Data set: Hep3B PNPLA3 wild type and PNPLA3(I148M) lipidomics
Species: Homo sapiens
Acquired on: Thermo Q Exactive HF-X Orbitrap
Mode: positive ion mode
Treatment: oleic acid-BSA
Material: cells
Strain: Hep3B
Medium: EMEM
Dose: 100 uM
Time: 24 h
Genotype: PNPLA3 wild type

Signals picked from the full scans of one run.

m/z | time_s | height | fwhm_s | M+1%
1801.5213 | 1177 | 1.6e6 | 4 | 132
944.7179 | 1177 | 1.6e6 | 6 | -
960.7989 | 1177 | 1.4e6 | 12 | -
1699.4770 | 1177 | 7.2e6 | 5 | 114
1673.4602 | 1178 | 6.2e6 | 4 | 115
1647.4461 | 1178 | 2.3e6 | 4 | 129
905.7582 | 1178 | 1.2e6 | 5 | -
302.7879 | 1178 | 1.1e6 | 7 | -
1629.4032 | 1179 | 4.9e6 | 7 | 61
841.6674 | 1179 | 4.8e6 | 8 | 66
205.4319 | 1179 | 1.3e6 | 5 | -
821.6503 | 1180 | 4.0e6 | 4 | -
813.9056 | 1180 | 2.6e6 | 10 | -
827.6580 | 1180 | 2.5e6 | 12 | -
815.6519 | 1180 | 2.5e6 | 5 | -
1499.0621 | 1180 | 1.9e6 | 29 | -
205.1807 | 1180 | 1.8e6 | 8 | -
683.6568 | 1180 | 1.8e6 | 130 | -
205.1860 | 1180 | 1.4e6 | 11 | -
205.4367 | 1180 | 1.2e6 | 5 | -
703.6547 | 1180 | 1.1e6 | 24 | -
1602.3836 | 1181 | 3.5e6 | 5 | 131
851.7531 | 1181 | 3.4e6 | 8 | -
1577.3703 | 1181 | 2.1e6 | 4 | -
211.6901 | 1181 | 1.6e6 | 12 | -
863.7881 | 1181 | 1.6e6 | 6 | -
1628.3954 | 1182 | 4.8e6 | 6 | -
1545.3979 | 1182 | 3.7e6 | 5 | 128
1654.4143 | 1182 | 3.6e6 | 7 | 138
882.7551 | 1182 | 3.1e6 | 6 | -
803.7125 | 1182 | 2.1e6 | 6 | -
302.7919 | 1182 | 1.4e6 | 13 | -
827.7002 | 1183 | 3.1e6 | 9 | -
996.8016 | 1184 | 2.6e6 | 5 | 61
889.8032 | 1184 | 2.2e6 | 12 | -
211.6846 | 1184 | 1.8e6 | 13 | -
482.4051 | 1184 | 1.6e6 | 324 | -
1802.5271 | 1185 | 2.5e6 | 5 | -
1828.5438 | 1185 | 2.3e6 | 4 | 76
829.7270 | 1185 | 1.9e6 | 11 | -
211.9358 | 1185 | 1.3e6 | 10 | -
211.9406 | 1185 | 1.0e6 | 8 | -
867.6839 | 1185 | 5.3e6 | 14 | -
978.8123 | 1185 | 3.6e6 | 5 | 73
623.5028 | 1185 | 3.3e6 | 6 | 59
943.7148 | 1185 | 2.9e6 | 5 | -
1680.4323 | 1185 | 2.6e6 | 10 | 125
960.8016 | 1185 | 2.3e6 | 12 | 67
1461.0521 | 1185 | 1.9e6 | 10 | 70
906.7612 | 1185 | 1.7e6 | 5 | -
869.6868 | 1185 | 1.3e6 | 10 | -
664.4560 | 1185 | 1.3e6 | 11 | -
1472.0408 | 1185 | 1.2e6 | 8 | -
901.7262 | 1186 | 7.1e6 | 5 | -
1777.5210 | 1186 | 5.0e6 | 5 | 117
597.4868 | 1186 | 1.5e6 | 5 | -
969.8332 | 1186 | 1.2e6 | 8 | -
384.3257 | 1186 | 1.2e6 | 45 | -
952.8033 | 1187 | 2.8e6 | 8 | -
839.5988 | 1187 | 2.7e6 | 12 | -
854.0022 | 1187 | 2.6e6 | 8 | -
880.3540 | 1187 | 2.2e6 | 7 | -
917.6995 | 1187 | 2.0e6 | 6 | 80
1679.4880 | 1187 | 2.0e6 | 9 | -
1757.4631 | 1187 | 1.9e6 | 7 | -
339.2892 | 1187 | 1.7e6 | 8 | -
855.0186 | 1187 | 1.5e6 | 8 | -
880.7417 | 1187 | 1.5e6 | 6 | -
218.1886 | 1187 | 1.3e6 | 8 | -
218.1941 | 1187 | 1.2e6 | 7 | -
846.3096 | 1187 | 1.1e6 | 3 | -
888.7984 | 1188 | 3.0e6 | 12 | -
1250.1363 | 1188 | 2.9e6 | 7 | 117
1267.1607 | 1188 | 2.9e6 | 4 | 75
684.6117 | 1188 | 2.2e6 | 30 | -
914.8170 | 1188 | 1.8e6 | 5 | -
579.5257 | 1188 | 1.4e6 | 4 | -
717.6137 | 1188 | 1.2e6 | 5 | -
868.6870 | 1189 | 3.4e6 | 12 | -
1638.4607 | 1189 | 2.3e6 | 5 | -
1706.4459 | 1189 | 2.1e6 | 9 | 131
540.4467 | 1189 | 1.5e6 | 31 | -
724.6043 | 1189 | 1.5e6 | 7 | -
1637.4579 | 1189 | 1.4e6 | 5 | -
496.4205 | 1189 | 1.0e6 | 11 | -
246.1011 | 1189 | 8.8e5 | 8 | -
946.8406 | 1190 | 2.2e6 | 6 | 73
759.6722 | 1190 | 1.4e6 | 5 | -
419.3154 | 1190 | 1.4e6 | 5 | -
1705.5054 | 1190 | 1.2e6 | 5 | -
928.7956 | 1191 | 6.9e6 | 10 | 59
893.6996 | 1191 | 5.3e6 | 8 | 55
872.6901 | 1191 | 2.7e6 | 5 | -
1730.5201 | 1191 | 2.0e6 | 6 | -
1732.4604 | 1191 | 1.8e6 | 8 | 81
1421.0182 | 1191 | 1.4e6 | 5 | -
834.7077 | 1191 | 1.2e6 | 5 | -
1445.0207 | 1191 | 9.9e5 | 6 | -
815.7002 | 1191 | 9.8e5 | 5 | -
782.7227 | 1192 | 7.3e6 | 5 | 62
954.8125 | 1192 | 3.7e6 | 7 | 71
855.7435 | 1192 | 2.1e6 | 16 | 57
1754.5257 | 1193 | 4.5e6 | 7 | -
888.7609 | 1193 | 3.4e6 | 4 | 75
985.8800 | 1193 | 2.6e6 | 153 | -
865.2833 | 1193 | 2.4e6 | 9 | -
627.5344 | 1193 | 2.2e6 | 10 | -
313.3211 | 1193 | 1.8e6 | 235 | -
986.8181 | 1193 | 1.7e6 | 7 | -
890.9616 | 1193 | 1.7e6 | 5 | -
940.8279 | 1193 | 1.6e6 | 5 | -
719.6485 | 1193 | 1.5e6 | 7 | -
556.4418 | 1193 | 1.4e6 | 6 | -
1758.4748 | 1193 | 1.3e6 | 10 | -
920.8259 | 1193 | 1.3e6 | 4 | -
1449.0516 | 1194 | 6.5e6 | 14 | -
599.5033 | 1194 | 4.7e6 | 11 | 60
919.7138 | 1194 | 3.2e6 | 6 | 55
881.7568 | 1194 | 1.8e6 | 6 | -
1424.0398 | 1194 | 1.4e6 | 13 | -
224.6981 | 1194 | 8.2e5 | 4 | -
968.8830 | 1194 | 1.8e6 | 18 | -
589.5190 | 1195 | 5.3e6 | 9 | 41
940.3197 | 1195 | 4.4e6 | 5 | -
957.3986 | 1195 | 4.3e6 | 4 | -
839.7096 | 1195 | 4.2e6 | 12 | -
990.8451 | 1195 | 3.5e6 | 5 | 84
941.3082 | 1195 | 2.8e6 | 7 | -
958.4167 | 1195 | 2.7e6 | 6 | -
1458.0425 | 1195 | 2.4e6 | 12 | 126
1451.0597 | 1195 | 2.3e6 | 14 | -
237.2029 | 1195 | 1.9e6 | 4 | -
605.5414 | 1195 | 1.9e6 | 8 | -
1718.5181 | 1195 | 1.7e6 | 6 | -
1803.5389 | 1196 | 7.7e6 | 8 | 143
1791.5404 | 1196 | 5.8e6 | 6 | 115
931.7750 | 1196 | 5.0e6 | 5 | 64
237.1958 | 1196 | 2.5e6 | 4 | -
989.8302 | 1196 | 2.5e6 | 6 | -
891.7839 | 1196 | 1.7e6 | 13 | -
237.4535 | 1196 | 1.7e6 | 5 | -
1739.5062 | 1197 | 7.0e6 | 4 | 115
1652.4781 | 1197 | 3.0e6 | 7 | 69
815.7815 | 1197 | 2.2e6 | 4 | -
237.4468 | 1197 | 1.7e6 | 5 | -
535.4718 | 1198 | 7.1e6 | 8 | 27
578.5223 | 1198 | 5.3e6 | 9 | 29
978.8122 | 1198 | 4.7e6 | 4 | 72
1827.5418 | 1198 | 4.6e6 | 3 | 133
905.7542 | 1198 | 4.1e6 | 10 | 59
1714.4973 | 1198 | 3.7e6 | 3 | 136
623.5035 | 1198 | 3.4e6 | 5 | -
1678.4968 | 1198 | 3.3e6 | 6 | 63
509.4567 | 1198 | 2.7e6 | 5 | -
813.6936 | 1198 | 2.6e6 | 8 | 60
702.6505 | 1198 | 2.1e6 | 130 | 58
1625.4612 | 1198 | 1.9e6 | 3 | -
658.5098 | 1198 | 1.8e6 | 43 | -
230.6924 | 1198 | 1.8e6 | 3 | -
914.6438 | 1198 | 1.5e6 | 5 | -
701.6544 | 1198 | 1.2e6 | 10 | -
561.4877 | 1199 | 7.5e6 | 8 | 35
1777.5247 | 1199 | 6.3e6 | 7 | 123
563.5032 | 1199 | 5.5e6 | 7 | 43
943.7149 | 1199 | 3.7e6 | 4 | 92
890.7811 | 1199 | 3.6e6 | 14 | -
840.7125 | 1199 | 2.6e6 | 11 | -
902.7299 | 1199 | 1.4e6 | 4 | -
1450.0563 | 1200 | 5.4e6 | 14 | -
1689.4926 | 1200 | 4.6e6 | 6 | 112
665.6550 | 1200 | 4.2e6 | 257 | -
699.6032 | 1200 | 2.9e6 | 145 | 58
872.6707 | 1200 | 2.9e6 | 4 | -
893.6997 | 1200 | 2.7e6 | 5 | 81
1423.0364 | 1200 | 2.6e6 | 15 | -
1663.4761 | 1200 | 2.4e6 | 11 | 87
570.4575 | 1200 | 1.5e6 | 9 | -
855.6839 | 1200 | 1.4e6 | 6 | -
867.7307 | 1200 | 1.4e6 | 6 | -
878.7288 | 1201 | 5.2e6 | 5 | -
1743.5309 | 1201 | 2.7e6 | 13 | 51
482.4049 | 1201 | 1.8e6 | 4 | -
719.6491 | 1201 | 1.2e6 | 5 | -
962.8160 | 1202 | 6.6e6 | 8 | 72
851.7103 | 1202 | 4.4e6 | 5 | -
928.8023 | 1202 | 4.3e6 | 5 | -
547.4720 | 1202 | 2.4e6 | 5 | -
1701.4919 | 1202 | 1.8e6 | 4 | -
1501.0808 | 1202 | 1.5e6 | 6 | 87
841.7163 | 1202 | 1.2e6 | 4 | -
384.3258 | 1202 | 1.0e6 | 5 | -
669.6225 | 1202 | 9.4e5 | 5 | -
865.7261 | 1202 | 5.4e6 | 9 | 65
916.7934 | 1202 | 3.3e6 | 15 | 72
587.5032 | 1202 | 2.4e6 | 5 | -
881.6999 | 1202 | 1.9e6 | 8 | -
877.8001 | 1202 | 1.3e6 | 4 | -
552.5066 | 1202 | 1.2e6 | 5 | -
1000.8907 | 1202 | 9.3e5 | 5 | -
955.7705 | 1203 | 7.3e6 | 8 | -
891.7406 | 1203 | 4.2e6 | 5 | 68
723.6008 | 1203 | 2.3e6 | 11 | -
942.8122 | 1203 | 2.2e6 | 5 | 58
786.5998 | 1203 | 9.9e5 | 5 | -
1006.8416 | 1204 | 2.6e6 | 7 | 75
988.8318 | 1204 | 1.9e6 | 12 | -
1819.5612 | 1204 | 1.2e6 | 10 | -
682.6537 | 1205 | 6.6e6 | 244 | -
966.8465 | 1205 | 4.9e6 | 6 | 54
665.5983 | 1205 | 4.4e6 | 31 | -
1794.5568 | 1205 | 2.8e6 | 8 | -
679.5678 | 1205 | 1.7e6 | 5 | -
717.6147 | 1205 | 1.1e6 | 5 | -
925.7171 | 1206 | 6.0e6 | 5 | -
965.8286 | 1206 | 4.9e6 | 5 | -
1836.5211 | 1206 | 4.0e6 | 4 | 152
231.1957 | 1206 | 3.3e6 | 5 | -
1769.5462 | 1206 | 3.1e6 | 8 | -
231.2028 | 1206 | 2.8e6 | 6 | -
231.4469 | 1206 | 1.7e6 | 5 | -
925.9446 | 1207 | 2.8e6 | 5 | -
687.6307 | 1207 | 2.5e6 | 18 | -
1861.5983 | 1207 | 2.5e6 | 4 | -
963.9054 | 1207 | 1.9e6 | 18 | -
231.4532 | 1207 | 1.8e6 | 5 | -
916.6324 | 1208 | 5.8e6 | 4 | -
933.0794 | 1208 | 5.3e6 | 8 | -
940.8258 | 1208 | 2.9e6 | 4 | -
1883.6001 | 1208 | 2.8e6 | 5 | -
933.7890 | 1208 | 2.7e6 | 5 | 92
658.5961 | 1208 | 1.5e6 | 8 | -
237.7061 | 1208 | 1.1e6 | 5 | -
599.5028 | 1209 | 5.4e6 | 5 | -
956.7751 | 1209 | 5.0e6 | 8 | -
651.5344 | 1209 | 4.9e6 | 5 | 55
881.7528 | 1209 | 4.9e6 | 9 | 39
919.7150 | 1209 | 3.7e6 | 4 | 67
224.6981 | 1209 | 1.6e6 | 4 | -
905.8022 | 1210 | 3.0e6 | 14 | -
1704.5111 | 1210 | 2.2e6 | 7 | -
831.7396 | 1211 | 2.8e6 | 9 | -
212.4395 | 1211 | 2.1e6 | 5 | -
214.4514 | 1212 | 6.8e6 | 14 | -
842.5737 | 1212 | 3.6e6 | 8 | -
212.1940 | 1212 | 2.8e6 | 10 | -
857.7581 | 1213 | 4.6e6 | 5 | -
904.7972 | 1213 | 4.1e6 | 6 | -
1685.4598 | 1213 | 3.3e6 | 10 | -
218.6983 | 1213 | 3.1e6 | 12 | -
302.7900 | 1213 | 2.9e6 | 14 | -
212.1885 | 1213 | 2.9e6 | 7 | -
218.9434 | 1213 | 2.4e6 | 12 | -
856.0508 | 1214 | 6.7e6 | 7 | 55
841.5823 | 1214 | 6.5e6 | 7 | -
883.4181 | 1214 | 6.2e6 | 5 | -
868.2569 | 1214 | 5.8e6 | 8 | -
875.8685 | 1214 | 5.5e6 | 11 | -
827.7103 | 1214 | 4.2e6 | 7 | -
218.6922 | 1214 | 3.4e6 | 12 | -
218.9487 | 1214 | 2.5e6 | 8 | -
212.4447 | 1214 | 2.1e6 | 6 | -
1711.4839 | 1215 | 3.7e6 | 9 | -
1807.5699 | 1216 | 4.5e6 | 6 | -
1833.5804 | 1217 | 3.7e6 | 5 | 122
893.9367 | 1217 | 2.5e6 | 9 | -
1761.5666 | 1218 | 6.3e6 | 7 | -
908.7629 | 1218 | 3.7e6 | 9 | -
892.9463 | 1218 | 3.7e6 | 5 | -
339.2892 | 1218 | 2.3e6 | 8 | -
225.1962 | 1218 | 2.3e6 | 10 | -
900.7177 | 1219 | 5.3e6 | 7 | -
1762.5144 | 1219 | 3.1e6 | 6 | 136
274.2737 | 1219 | 2.2e6 | 25 | -
895.7157 | 1220 | 5.9e6 | 6 | 46
1737.4978 | 1220 | 3.9e6 | 8 | 49
1719.5383 | 1220 | 6.6e6 | 12 | 110
931.8145 | 1220 | 3.9e6 | 15 | -
860.7685 | 1220 | 3.5e6 | 8 | 74
629.5467 | 1220 | 1.8e6 | 6 | -
1693.5233 | 1221 | 4.4e6 | 5 | 100
657.5925 | 1221 | 3.2e6 | 27 | -
1788.5323 | 1221 | 2.2e6 | 6 | 136
1786.5827 | 1222 | 7.4e6 | 9 | -
909.7849 | 1222 | 6.7e6 | 5 | -
1026.8472 | 1222 | 2.6e6 | 5 | -
1667.5098 | 1222 | 2.2e6 | 5 | -
231.6998 | 1222 | 1.6e6 | 3 | -
982.8401 | 1223 | 7.0e6 | 5 | -
956.8251 | 1223 | 6.3e6 | 12 | 80
947.7448 | 1223 | 4.5e6 | 3 | -
883.7740 | 1223 | 4.2e6 | 8 | 66
921.7310 | 1223 | 4.0e6 | 8 | 67
1815.5490 | 1223 | 2.9e6 | 3 | -
942.8428 | 1223 | 2.3e6 | 9 | -
700.6061 | 1223 | 1.8e6 | 16 | -
835.7549 | 1223 | 1.4e6 | 3 | -
719.6476 | 1223 | 1.2e6 | 6 | -
991.8516 | 1224 | 2.3e6 | 13 | -
1054.8795 | 1225 | 3.4e6 | 8 | -
570.4573 | 1225 | 2.1e6 | 16 | -
1751.5099 | 1225 | 1.5e6 | 7 | -
724.6038 | 1225 | 1.4e6 | 13 | -
1778.5355 | 1225 | 1.4e6 | 7 | -
1721.5443 | 1226 | 4.5e6 | 14 | 49
617.5494 | 1226 | 2.3e6 | 6 | -
313.3210 | 1226 | 1.7e6 | 18 | -
222.2021 | 1226 | 1.6e6 | 5 | -
909.7299 | 1227 | 4.0e6 | 5 | 47
1738.5086 | 1227 | 2.9e6 | 5 | -
977.8952 | 1227 | 2.2e6 | 3 | -
215.6979 | 1227 | 1.8e6 | 5 | -
222.1959 | 1227 | 1.6e6 | 5 | -
863.8860 | 1228 | 4.9e6 | 5 | -
883.7148 | 1228 | 3.7e6 | 8 | -
1821.5837 | 1228 | 3.1e6 | 6 | 170
214.4499 | 1229 | 4.6e6 | 8 | -
665.6545 | 1229 | 4.0e6 | 28 | -
1713.4972 | 1229 | 3.5e6 | 4 | -
215.6924 | 1229 | 1.9e6 | 5 | -
592.5370 | 1229 | 1.8e6 | 9 | -
215.9433 | 1229 | 1.7e6 | 4 | -
1656.5087 | 1229 | 7.3e6 | 4 | -
841.7251 | 1229 | 6.5e6 | 8 | 49
653.5498 | 1229 | 6.5e6 | 5 | -
1795.5695 | 1229 | 3.3e6 | 4 | 141
683.6566 | 1229 | 1.8e6 | 18 | -
526.4313 | 1229 | 1.6e6 | 18 | -
600.4679 | 1229 | 1.2e6 | 9 | -
584.4727 | 1229 | 1.0e6 | 10 | -
551.5030 | 1230 | 5.3e6 | 6 | -
990.8498 | 1230 | 2.9e6 | 10 | -
893.7994 | 1230 | 2.9e6 | 5 | -
1860.6021 | 1230 | 2.7e6 | 10 | -
955.7775 | 1230 | 2.7e6 | 6 | 82
684.6115 | 1230 | 2.5e6 | 22 | -
1886.6201 | 1230 | 2.3e6 | 8 | -
947.7449 | 1230 | 2.2e6 | 9 | -
1777.5287 | 1230 | 2.2e6 | 8 | -
1861.6163 | 1231 | 5.7e6 | 8 | 111
905.7567 | 1231 | 5.6e6 | 5 | -
1835.5988 | 1231 | 5.4e6 | 5 | 111
1810.5906 | 1231 | 4.4e6 | 5 | -
591.5302 | 1231 | 3.8e6 | 9 | -
746.6601 | 1231 | 2.3e6 | 19 | -
615.5343 | 1231 | 2.2e6 | 6 | -
992.8584 | 1231 | 1.5e6 | 11 | -
702.5366 | 1231 | 1.1e6 | 7 | -
919.7717 | 1232 | 2.2e6 | 5 | -
970.8419 | 1232 | 1.2e6 | 5 | -
1849.6159 | 1233 | 4.6e6 | 5 | 132
961.8208 | 1233 | 4.3e6 | 4 | 81
969.9561 | 1233 | 2.9e6 | 4 | -
1876.6357 | 1233 | 2.8e6 | 5 | 63
988.8814 | 1233 | 2.0e6 | 3 | -
244.7145 | 1233 | 1.5e6 | 5 | -
482.4052 | 1233 | 1.2e6 | 11 | -
1034.8735 | 1234 | 7.7e6 | 5 | 80
999.7769 | 1234 | 5.7e6 | 5 | 66
1020.8918 | 1234 | 4.6e6 | 4 | 64
667.6126 | 1234 | 4.4e6 | 27 | 47
699.6034 | 1234 | 3.2e6 | 21 | -
1019.8763 | 1234 | 2.3e6 | 3 | -
666.6020 | 1234 | 2.3e6 | 22 | -
244.7075 | 1234 | 1.9e6 | 5 | -
759.6730 | 1234 | 1.5e6 | 4 | -
244.9651 | 1234 | 1.3e6 | 3 | -
1887.6314 | 1235 | 6.9e6 | 9 | 154
723.6003 | 1235 | 2.5e6 | 19 | -
718.6461 | 1235 | 2.2e6 | 19 | -
1919.6078 | 1235 | 2.0e6 | 3 | -
556.4416 | 1235 | 1.4e6 | 13 | -
973.7634 | 1236 | 5.7e6 | 4 | 74
683.6082 | 1236 | 5.1e6 | 21 | -
935.8052 | 1236 | 4.7e6 | 3 | 81
944.2904 | 1236 | 4.4e6 | 3 | -
961.4915 | 1236 | 4.2e6 | 4 | -
882.7609 | 1236 | 3.6e6 | 3 | -
654.5530 | 1236 | 2.6e6 | 10 | -
994.8754 | 1236 | 2.4e6 | 9 | -
687.6301 | 1236 | 2.4e6 | 19 | -
729.6561 | 1236 | 2.1e6 | 10 | -
702.6511 | 1236 | 2.1e6 | 21 | -
238.2036 | 1236 | 1.8e6 | 9 | -
1863.6245 | 1237 | 5.0e6 | 10 | 150
666.6583 | 1237 | 2.3e6 | 13 | -
384.3254 | 1237 | 1.1e6 | 15 | -
1600.4047 | 1237 | 5.7e6 | 4 | -
1826.6110 | 1237 | 4.6e6 | 13 | -
966.8488 | 1237 | 4.3e6 | 4 | 71
824.7687 | 1237 | 3.4e6 | 4 | -
923.7450 | 1238 | 4.4e6 | 4 | -
885.7900 | 1239 | 7.3e6 | 5 | 58
225.6997 | 1239 | 5.4e6 | 7 | -
225.9571 | 1239 | 3.4e6 | 5 | -
225.8277 | 1239 | 2.1e6 | 5 | -
903.3329 | 1240 | 5.2e6 | 6 | -
1785.5819 | 1240 | 4.5e6 | 6 | 101
225.9507 | 1240 | 3.3e6 | 7 | -
225.7065 | 1241 | 4.5e6 | 8 | -
960.8489 | 1241 | 2.6e6 | 5 | -
